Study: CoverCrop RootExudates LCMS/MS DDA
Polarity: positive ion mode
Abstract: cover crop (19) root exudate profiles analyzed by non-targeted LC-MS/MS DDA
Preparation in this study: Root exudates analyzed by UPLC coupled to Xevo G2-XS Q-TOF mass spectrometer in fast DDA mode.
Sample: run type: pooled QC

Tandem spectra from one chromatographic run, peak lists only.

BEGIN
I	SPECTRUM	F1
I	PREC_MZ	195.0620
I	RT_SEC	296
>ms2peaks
151.1150 : 10.51;
144.0827 : 19.98;
137.0552 : 12.35;
125.0939 : 11.56;
113.9664 : 14.45;
95.0494 : 12.61;
92.0559 : 74.54;
92.0502 : 100.00;
92.0448 : 20.95;
91.0588 : 24.95
END

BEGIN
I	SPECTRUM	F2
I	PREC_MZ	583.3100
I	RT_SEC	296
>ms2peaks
565.7952 : 46.23;
561.3770 : 45.17;
548.3802 : 61.30;
505.8351 : 53.77;
478.6861 : 62.37;
390.3141 : 52.70;
382.2212 : 75.27;
335.1672 : 46.23;
228.1578 : 54.83;
193.0158 : 100.00
END

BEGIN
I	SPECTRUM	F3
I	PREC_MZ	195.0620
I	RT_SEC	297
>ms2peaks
181.0898 : 14.59;
169.0570 : 9.04;
165.0700 : 7.05;
152.0641 : 8.68;
149.0786 : 7.05;
108.0963 : 13.56;
92.0494 : 100.00;
91.0610 : 6.63;
77.0448 : 11.57;
65.0408 : 9.77
END

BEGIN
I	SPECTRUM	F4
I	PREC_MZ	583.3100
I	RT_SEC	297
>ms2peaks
577.6176 : 45.00;
562.3651 : 50.00;
414.1604 : 39.01;
384.2460 : 38.01;
325.1910 : 57.99;
313.1717 : 37.01;
238.1553 : 39.01;
211.0363 : 53.00;
211.0258 : 100.00;
172.0418 : 49.00
END

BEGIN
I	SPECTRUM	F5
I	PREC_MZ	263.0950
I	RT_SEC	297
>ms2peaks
246.1892 : 39.53;
218.1929 : 100.00;
204.1822 : 12.89;
204.1720 : 11.79;
203.0743 : 5.94;
186.0791 : 5.05;
181.1345 : 4.93;
146.1035 : 6.17;
134.0959 : 5.94;
105.0325 : 5.72
END

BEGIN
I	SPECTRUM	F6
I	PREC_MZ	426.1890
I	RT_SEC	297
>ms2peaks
409.1785 : 13.31;
396.1865 : 26.53;
388.3851 : 12.50;
367.2084 : 19.13;
344.1479 : 15.30;
272.0953 : 18.11;
265.1516 : 68.53;
265.1393 : 100.00;
114.0965 : 21.94;
98.1033 : 17.35
END

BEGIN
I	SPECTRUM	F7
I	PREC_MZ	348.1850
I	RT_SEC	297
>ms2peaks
330.2067 : 12.56;
307.1588 : 9.63;
307.1452 : 5.01;
302.2320 : 8.67;
302.2140 : 42.85;
284.2022 : 6.37;
257.2127 : 11.01;
256.2073 : 100.00;
216.1782 : 4.81;
100.1138 : 5.17
END

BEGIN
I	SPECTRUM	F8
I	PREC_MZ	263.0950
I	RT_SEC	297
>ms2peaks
246.1887 : 58.40;
246.1774 : 17.63;
218.1941 : 100.00;
217.0890 : 7.62;
204.1740 : 15.70;
148.1197 : 6.62;
147.1070 : 17.26;
121.0843 : 9.06;
105.0309 : 6.92;
95.0877 : 8.06
END

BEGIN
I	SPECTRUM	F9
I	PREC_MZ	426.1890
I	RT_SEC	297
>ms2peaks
381.2061 : 11.23;
378.2319 : 10.15;
351.2383 : 11.45;
265.1550 : 30.44;
265.1405 : 100.00;
215.1141 : 10.58;
210.1495 : 10.58;
126.1299 : 10.80;
114.0985 : 14.11;
114.0910 : 31.89
END

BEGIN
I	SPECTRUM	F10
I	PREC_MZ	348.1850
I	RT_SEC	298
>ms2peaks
348.1865 : 15.39;
330.2090 : 50.78;
307.1507 : 36.04;
303.2309 : 14.25;
302.2154 : 100.00;
284.2074 : 17.44;
257.2108 : 31.86;
256.2039 : 52.78;
247.1323 : 10.28;
146.0667 : 11.80
END

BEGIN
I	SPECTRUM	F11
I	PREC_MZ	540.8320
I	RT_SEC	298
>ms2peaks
509.4008 : 45.21;
495.2968 : 82.71;
484.3486 : 100.00;
484.2408 : 62.50;
483.8499 : 76.95;
479.0031 : 43.26;
470.3280 : 43.26;
422.0936 : 41.35;
396.1478 : 79.79;
358.2997 : 42.33
END

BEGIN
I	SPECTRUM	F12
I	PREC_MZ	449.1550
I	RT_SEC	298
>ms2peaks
350.1746 : 7.45;
322.2224 : 6.37;
294.9583 : 6.23;
279.0622 : 6.77;
275.1474 : 8.40;
256.2020 : 7.99;
239.1264 : 5.82;
217.1266 : 11.92;
217.1048 : 100.00;
100.1216 : 6.37
END

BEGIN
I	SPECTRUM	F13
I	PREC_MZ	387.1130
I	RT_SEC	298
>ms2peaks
360.2197 : 16.87;
360.1517 : 19.14;
326.2282 : 16.87;
306.1361 : 28.71;
288.1475 : 19.14;
240.1470 : 16.41;
205.1044 : 17.78;
195.1918 : 29.62;
186.0609 : 36.22;
114.0964 : 100.00
END

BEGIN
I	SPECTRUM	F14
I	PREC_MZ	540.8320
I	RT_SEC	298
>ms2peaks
523.1932 : 77.59;
463.3448 : 98.30;
432.1647 : 72.46;
429.3172 : 67.28;
421.0278 : 62.10;
412.1299 : 70.71;
401.2173 : 65.54;
370.1855 : 75.89;
241.2070 : 100.00;
125.1006 : 70.71
END

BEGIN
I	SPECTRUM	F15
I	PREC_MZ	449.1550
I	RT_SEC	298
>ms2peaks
431.2792 : 12.54;
295.1414 : 17.83;
288.1330 : 11.36;
288.0732 : 7.64;
263.1058 : 10.38;
238.1833 : 9.01;
217.1049 : 100.00;
157.0147 : 11.36;
122.9722 : 6.66;
88.0475 : 12.15
END

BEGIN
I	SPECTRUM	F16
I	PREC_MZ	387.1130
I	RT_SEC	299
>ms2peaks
322.2625 : 41.52;
287.7073 : 30.82;
230.1279 : 42.77;
221.0508 : 31.46;
165.0963 : 37.76;
160.0853 : 44.04;
157.0572 : 34.59;
125.0836 : 37.76;
114.0935 : 100.00;
100.0427 : 37.11
END

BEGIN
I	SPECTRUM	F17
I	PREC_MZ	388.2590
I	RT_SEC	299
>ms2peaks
388.2568 : 21.92;
306.1792 : 10.91;
306.1671 : 13.04;
301.1551 : 17.65;
288.1165 : 9.15;
267.0634 : 10.89;
140.0780 : 9.15;
132.0561 : 16.99;
114.0915 : 100.00;
96.0531 : 12.42
END

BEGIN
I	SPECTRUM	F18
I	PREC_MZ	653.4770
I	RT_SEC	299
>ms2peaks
636.5062 : 32.56;
636.4676 : 100.00;
635.4874 : 49.76;
612.2842 : 33.91;
575.1697 : 36.62;
523.4069 : 50.14;
411.3036 : 29.86;
340.2594 : 40.70;
309.0815 : 31.88;
104.1101 : 33.91
END

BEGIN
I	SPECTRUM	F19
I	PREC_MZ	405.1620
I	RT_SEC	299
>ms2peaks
387.1721 : 7.53;
365.1958 : 100.00;
347.1871 : 13.02;
347.1602 : 4.08;
347.1409 : 5.44;
306.1465 : 3.72;
265.1077 : 3.72;
264.1138 : 3.81;
209.9778 : 3.99;
200.0009 : 4.44
END

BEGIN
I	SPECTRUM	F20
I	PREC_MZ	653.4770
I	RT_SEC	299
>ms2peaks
637.5015 : 99.15;
635.4844 : 73.47;
632.4379 : 60.24;
631.7006 : 65.05;
579.8613 : 74.68;
524.3890 : 62.63;
476.0683 : 67.47;
421.1708 : 100.00;
309.0769 : 79.53;
227.1702 : 78.13
END

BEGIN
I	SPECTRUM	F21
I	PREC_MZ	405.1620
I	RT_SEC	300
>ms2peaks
392.9932 : 6.53;
388.1971 : 4.54;
387.2000 : 4.04;
387.1826 : 7.34;
365.1945 : 100.00;
362.1787 : 3.79;
347.1838 : 7.15;
307.1591 : 15.22;
139.0653 : 5.22;
112.1168 : 3.73
END

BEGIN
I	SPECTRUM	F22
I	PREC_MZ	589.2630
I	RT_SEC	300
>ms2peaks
549.2056 : 72.75;
528.2385 : 52.28;
482.3898 : 52.28;
362.1830 : 48.86;
326.1578 : 52.28;
307.1591 : 62.52;
293.1199 : 100.00;
275.1743 : 54.56;
214.1347 : 63.66;
127.0774 : 43.19
END

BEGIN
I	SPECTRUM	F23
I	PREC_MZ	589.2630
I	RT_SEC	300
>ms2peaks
580.4305 : 57.59;
575.3899 : 93.97;
572.9148 : 62.16;
527.1614 : 68.19;
526.2687 : 65.17;
483.8345 : 87.89;
426.2328 : 100.00;
411.1762 : 57.59;
362.2068 : 80.35;
173.0555 : 95.48
END

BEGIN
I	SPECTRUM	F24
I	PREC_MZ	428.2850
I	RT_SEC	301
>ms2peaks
266.2213 : 14.90;
266.1459 : 11.54;
244.2009 : 14.40;
228.1792 : 17.03;
228.1676 : 13.93;
227.1790 : 95.95;
184.1479 : 10.88;
114.0969 : 77.00;
114.0906 : 100.00;
100.1165 : 10.66
END

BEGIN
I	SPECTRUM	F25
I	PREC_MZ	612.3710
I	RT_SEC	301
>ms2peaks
578.4578 : 42.24;
576.1794 : 50.00;
553.8752 : 53.36;
553.3238 : 47.78;
549.1890 : 38.89;
527.8525 : 46.67;
509.3235 : 52.25;
436.2903 : 100.00;
415.7153 : 37.78;
313.1010 : 38.89
END

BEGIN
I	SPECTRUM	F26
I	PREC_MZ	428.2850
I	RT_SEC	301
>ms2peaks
352.2181 : 9.41;
319.2061 : 10.25;
279.2103 : 14.44;
267.1444 : 10.08;
228.0491 : 9.58;
227.1859 : 12.37;
227.1731 : 23.71;
213.1438 : 9.58;
210.1599 : 11.43;
114.0926 : 100.00
END

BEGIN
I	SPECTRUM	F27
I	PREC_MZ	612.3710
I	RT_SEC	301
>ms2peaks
594.3426 : 48.22;
553.3167 : 44.59;
497.2093 : 48.22;
462.8200 : 48.22;
372.7425 : 55.41;
365.1984 : 50.62;
199.1153 : 48.22;
133.0960 : 100.00;
99.0470 : 39.75;
86.0988 : 40.99
END

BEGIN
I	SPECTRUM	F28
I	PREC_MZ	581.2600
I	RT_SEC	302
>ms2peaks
541.2670 : 46.29;
516.8920 : 59.41;
509.8813 : 100.00;
500.9005 : 34.29;
400.7751 : 62.88;
388.2950 : 35.44;
359.1215 : 43.44;
347.1290 : 33.71;
297.1862 : 50.85;
182.1671 : 37.73
END

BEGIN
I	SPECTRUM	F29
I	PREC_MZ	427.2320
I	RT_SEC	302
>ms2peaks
370.1903 : 14.28;
367.1362 : 19.13;
351.2248 : 15.31;
333.2037 : 16.07;
266.1471 : 17.23;
265.1421 : 100.00;
226.1971 : 14.54;
221.1641 : 14.54;
221.1536 : 33.68;
114.0927 : 15.19
END

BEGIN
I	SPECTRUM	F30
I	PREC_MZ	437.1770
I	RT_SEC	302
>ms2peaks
414.1937 : 75.67;
392.1831 : 43.83;
370.1768 : 67.18;
326.6536 : 27.51;
326.1485 : 29.10;
277.1489 : 37.03;
233.0694 : 100.00;
190.0481 : 33.02;
189.0418 : 34.39;
144.0995 : 30.15
END

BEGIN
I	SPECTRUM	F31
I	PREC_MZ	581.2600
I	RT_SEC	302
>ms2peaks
573.4208 : 45.71;
563.0766 : 46.94;
545.8698 : 52.01;
523.2660 : 43.88;
510.3925 : 97.99;
509.8743 : 44.88;
504.2434 : 87.75;
453.3438 : 100.00;
382.0603 : 64.26;
221.0627 : 54.07
END

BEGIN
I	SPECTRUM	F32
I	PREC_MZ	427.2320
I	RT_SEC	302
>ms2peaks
427.2374 : 27.68;
409.2574 : 22.31;
387.1363 : 20.76;
328.1006 : 18.20;
325.1296 : 16.41;
269.1841 : 17.69;
265.1461 : 100.00;
264.0448 : 18.20;
216.0810 : 29.47;
114.0938 : 30.50
END

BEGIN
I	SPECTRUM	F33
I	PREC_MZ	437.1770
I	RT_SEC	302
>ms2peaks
419.1995 : 60.27;
414.2060 : 78.93;
414.1927 : 100.00;
392.1903 : 82.69;
392.1751 : 60.27;
292.1723 : 54.67;
277.1049 : 73.59;
233.0743 : 60.99;
200.0645 : 49.74;
189.0430 : 76.34
END

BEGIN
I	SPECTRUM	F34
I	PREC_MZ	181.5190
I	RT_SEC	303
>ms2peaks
154.0773 : 14.39;
153.0747 : 15.65;
153.0648 : 30.57;
153.0247 : 7.57;
152.0624 : 100.00;
151.0570 : 22.22;
98.9681 : 6.82;
97.9733 : 23.67;
97.9668 : 8.56;
91.0535 : 6.81
END

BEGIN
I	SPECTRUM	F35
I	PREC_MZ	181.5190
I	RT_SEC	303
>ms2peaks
153.0765 : 13.72;
153.0673 : 40.06;
152.0718 : 32.42;
152.0635 : 100.00;
151.0535 : 16.15;
127.0563 : 6.21;
126.0506 : 7.08;
100.9622 : 6.82;
98.9640 : 12.57;
98.0998 : 6.52
END

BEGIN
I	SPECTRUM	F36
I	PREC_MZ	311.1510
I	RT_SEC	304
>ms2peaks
311.1527 : 40.44;
253.1411 : 75.51;
230.1430 : 35.07;
230.1070 : 28.49;
229.1154 : 50.54;
229.1052 : 100.00;
223.1314 : 33.90;
211.0914 : 69.53;
167.0337 : 30.91;
123.0813 : 35.66
END

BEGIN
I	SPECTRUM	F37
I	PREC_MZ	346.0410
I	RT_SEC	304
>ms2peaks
331.0871 : 100.00;
229.1016 : 35.72;
219.1573 : 42.86;
215.1199 : 41.55;
197.1806 : 46.74;
194.1340 : 37.01;
169.0731 : 35.05;
164.0785 : 35.05;
150.0945 : 40.27;
141.1511 : 61.02
END

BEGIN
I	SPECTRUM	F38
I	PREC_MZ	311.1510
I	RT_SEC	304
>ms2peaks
254.2118 : 48.15;
245.0463 : 46.26;
229.1022 : 66.07;
211.1041 : 57.56;
211.0895 : 100.00;
201.2009 : 40.59;
159.0798 : 41.52;
103.0602 : 49.07;
95.0121 : 42.48;
94.0698 : 55.67
END

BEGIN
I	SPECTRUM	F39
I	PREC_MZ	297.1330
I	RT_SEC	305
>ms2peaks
216.0880 : 7.53;
215.0853 : 100.00;
198.0811 : 2.61;
197.0748 : 64.21;
179.0656 : 3.94;
169.0804 : 3.07;
155.0532 : 11.98;
113.0183 : 25.95;
95.0859 : 7.12;
93.0704 : 2.77
END

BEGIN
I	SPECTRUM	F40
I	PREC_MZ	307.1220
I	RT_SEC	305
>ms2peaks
249.1046 : 40.01;
225.1093 : 41.38;
225.0963 : 57.36;
207.0860 : 100.00;
191.1132 : 41.42;
179.1555 : 34.99;
161.0915 : 36.42;
107.0900 : 45.69;
91.0560 : 42.12;
82.0706 : 34.99
END

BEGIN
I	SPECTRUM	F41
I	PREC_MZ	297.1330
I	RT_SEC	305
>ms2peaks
216.0889 : 4.88;
215.0854 : 100.00;
198.0792 : 3.58;
197.0741 : 63.82;
179.0636 : 5.77;
169.0774 : 4.05;
155.0598 : 5.60;
155.0486 : 5.71;
113.0182 : 18.84;
95.0875 : 6.93
END

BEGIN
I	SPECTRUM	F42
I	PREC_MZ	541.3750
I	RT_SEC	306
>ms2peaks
524.3802 : 33.55;
523.3890 : 99.41;
410.3020 : 38.46;
397.3177 : 53.81;
396.3215 : 33.04;
341.2579 : 29.60;
341.2421 : 46.19;
228.1624 : 48.65;
227.1711 : 28.88;
114.0919 : 100.00
END

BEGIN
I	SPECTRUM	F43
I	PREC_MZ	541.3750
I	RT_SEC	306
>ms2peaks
524.3803 : 58.62;
523.3853 : 87.93;
397.3229 : 35.48;
390.0268 : 32.12;
340.2656 : 37.71;
228.1682 : 36.28;
210.1526 : 32.12;
196.1687 : 43.33;
114.1002 : 33.66;
114.0908 : 100.00
END

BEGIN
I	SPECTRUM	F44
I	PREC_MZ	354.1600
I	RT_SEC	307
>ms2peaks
318.1251 : 35.32;
296.1612 : 57.12;
296.1449 : 100.00;
281.1192 : 75.90;
254.8873 : 45.11;
252.1750 : 35.32;
239.1184 : 35.32;
197.0482 : 54.13;
178.1271 : 39.41;
115.0914 : 49.60
END

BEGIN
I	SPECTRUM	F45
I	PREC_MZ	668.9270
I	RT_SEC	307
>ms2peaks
661.3411 : 100.00;
643.9058 : 65.44;
640.3116 : 50.60;
639.2684 : 55.57;
623.6914 : 90.08;
550.3214 : 49.40;
399.0548 : 54.31;
188.1216 : 55.57;
171.0666 : 69.11;
114.1030 : 55.57
END

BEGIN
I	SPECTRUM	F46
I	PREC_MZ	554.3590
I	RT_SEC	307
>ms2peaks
527.2571 : 56.98;
453.3408 : 62.78;
411.3287 : 55.81;
354.2619 : 58.14;
341.2640 : 100.00;
310.2630 : 65.12;
278.1845 : 67.42;
266.1204 : 70.93;
229.1545 : 48.04;
101.0815 : 47.66
END

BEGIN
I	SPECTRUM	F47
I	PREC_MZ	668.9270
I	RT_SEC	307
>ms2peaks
660.5753 : 67.11;
655.4468 : 51.32;
609.3474 : 43.43;
577.8818 : 100.00;
528.1555 : 85.54;
464.2233 : 46.08;
462.2966 : 46.08;
396.1941 : 46.08;
377.1516 : 78.97;
299.9758 : 46.08
END

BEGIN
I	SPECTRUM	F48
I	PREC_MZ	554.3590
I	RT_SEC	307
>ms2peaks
548.4625 : 63.50;
526.4584 : 92.67;
509.1794 : 75.02;
493.2846 : 95.56;
491.3206 : 100.00;
324.0156 : 63.25;
277.9879 : 64.69;
227.1773 : 88.23;
114.0988 : 91.19;
109.0720 : 63.25
END

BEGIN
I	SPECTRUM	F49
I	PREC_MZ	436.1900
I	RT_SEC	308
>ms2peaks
419.2880 : 72.49;
381.2230 : 100.00;
375.0572 : 72.49;
355.2349 : 81.24;
349.1985 : 62.30;
321.2125 : 67.51;
210.1511 : 61.24;
207.1470 : 67.51;
139.0745 : 71.24;
112.1098 : 81.24
END

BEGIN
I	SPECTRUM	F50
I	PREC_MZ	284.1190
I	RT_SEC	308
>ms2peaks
284.1220 : 76.12;
204.1447 : 33.42;
204.1383 : 19.86;
167.0686 : 23.25;
156.1092 : 29.37;
150.0286 : 26.39;
149.0286 : 37.33;
123.0446 : 76.66;
122.0632 : 100.00;
93.0670 : 19.65
END

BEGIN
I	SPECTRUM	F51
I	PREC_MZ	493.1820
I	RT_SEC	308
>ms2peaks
437.0875 : 2.42;
436.2096 : 2.36;
302.0554 : 3.24;
262.1404 : 8.30;
262.1309 : 8.82;
261.1316 : 100.00;
243.1777 : 2.53;
209.0653 : 2.96;
146.0641 : 2.42;
100.0760 : 2.58
END

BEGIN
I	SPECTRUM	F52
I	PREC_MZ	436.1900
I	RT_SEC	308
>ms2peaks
387.1667 : 76.31;
375.2193 : 100.00;
364.2666 : 69.73;
351.8022 : 100.00;
258.1556 : 73.65;
233.0742 : 72.34;
207.0664 : 77.61;
199.7837 : 61.80;
189.0476 : 90.77;
96.0802 : 73.65
END

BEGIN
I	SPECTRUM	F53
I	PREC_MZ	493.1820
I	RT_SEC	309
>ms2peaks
458.2242 : 6.54;
422.6706 : 6.69;
358.0834 : 8.33;
269.0347 : 6.99;
262.1423 : 18.23;
262.1324 : 15.08;
261.1286 : 100.00;
153.1539 : 7.29;
114.0936 : 17.54;
111.0601 : 6.69
END

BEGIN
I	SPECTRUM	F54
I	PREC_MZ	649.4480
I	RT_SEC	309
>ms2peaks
640.9378 : 30.59;
627.9713 : 25.80;
613.3318 : 22.62;
586.4262 : 23.08;
577.4238 : 100.00;
539.8216 : 23.54;
520.8798 : 52.05;
515.3279 : 23.08;
499.3169 : 20.37;
114.0906 : 20.37
END

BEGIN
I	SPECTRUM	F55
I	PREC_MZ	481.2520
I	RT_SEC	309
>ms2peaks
481.2472 : 100.00;
464.2657 : 27.98;
423.2378 : 22.94;
423.2041 : 21.36;
422.2776 : 29.63;
417.3194 : 30.07;
407.2316 : 37.05;
360.2509 : 23.97;
281.0775 : 18.74;
208.0746 : 20.93
END

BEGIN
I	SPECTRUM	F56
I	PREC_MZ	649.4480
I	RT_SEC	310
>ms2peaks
641.4666 : 46.14;
641.4409 : 26.24;
640.9474 : 34.33;
640.4683 : 60.75;
631.7188 : 26.80;
618.9555 : 27.18;
577.9228 : 46.18;
577.4168 : 100.00;
520.8781 : 28.66;
227.1795 : 30.57
END

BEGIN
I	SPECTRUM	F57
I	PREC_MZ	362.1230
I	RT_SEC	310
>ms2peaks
305.1386 : 7.45;
284.1218 : 11.03;
258.1240 : 7.73;
258.1081 : 19.98;
257.1287 : 7.36;
257.1076 : 100.00;
256.1000 : 8.52;
171.0930 : 15.00;
154.0712 : 9.70;
154.0633 : 13.00
END

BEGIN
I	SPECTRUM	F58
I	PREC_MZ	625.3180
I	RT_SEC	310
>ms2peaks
625.3162 : 100.00;
616.9281 : 2.30;
607.2136 : 2.35;
461.2594 : 3.01;
443.3035 : 2.90;
409.2953 : 2.79;
295.2007 : 2.57;
185.1324 : 3.12;
160.0820 : 3.77;
107.0655 : 2.35
END

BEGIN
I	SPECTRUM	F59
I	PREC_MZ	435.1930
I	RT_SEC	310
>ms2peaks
348.1102 : 38.84;
347.1953 : 47.10;
345.2643 : 39.66;
315.1110 : 50.42;
300.2108 : 38.84;
274.1418 : 43.78;
207.0748 : 38.01;
182.1549 : 43.78;
164.1152 : 39.66;
114.0948 : 100.00
END

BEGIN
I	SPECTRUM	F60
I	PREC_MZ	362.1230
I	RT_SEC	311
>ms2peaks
284.1239 : 4.99;
258.1129 : 14.76;
257.1090 : 100.00;
256.1039 : 7.42;
171.0948 : 12.09;
160.0771 : 4.44;
155.0841 : 4.21;
154.0665 : 16.17;
154.0591 : 10.58;
144.0844 : 5.38
END
